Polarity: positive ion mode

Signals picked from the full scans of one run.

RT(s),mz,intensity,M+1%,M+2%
318,985.268,2.4e2,-,-
318,495.146,2.1e2,-,-
318,492.128,5.5e1,-,-
319,463.130,1.0e2,-,-
331,493.138,1.8e2,-,-
331,831.230,1.1e2,-,-
332,689.210,2.6e2,38,-
332,719.227,7.4e1,-,-
340,801.230,1.3e2,49,-
342,689.216,3.0e2,38,-
343,579.139,1.5e2,36,-
347,411.042,2.9e2,18,-
349,141.962,9.9e1,-,-
357,1461.538,1.2e2,-,-
364,775.213,6.2e1,-,-
384,761.229,1.0e2,49,-
385,761.243,8.7e1,-,-
387,128.954,5.0e1,-,-
397,158.965,9.9e1,-,-
408,141.962,1.1e2,13,-
422,130.969,5.3e1,-,-
426,331.087,2.9e2,20,-
427,527.155,1.0e2,-,-
428,527.164,1.3e2,-,-
428,141.960,8.1e1,-,-
430,710.378,1.2e2,58,25
431,351.224,1.1e2,-,-
431,128.955,4.9e1,-,-
431,275.203,3.2e2,21,-
431,293.214,2.3e2,-,-
431,364.138,1.4e2,25,-
431,710.368,1.2e2,57,25
431,351.217,1.0e2,-,-
431,266.064,6.3e1,-,-
432,195.141,1.0e2,18,-
442,158.965,9.4e1,-,-
444,141.962,1.2e2,-,-
446,158.964,8.7e1,-,-
452,353.231,6.1e1,-,-
453,295.230,1.3e2,-,-
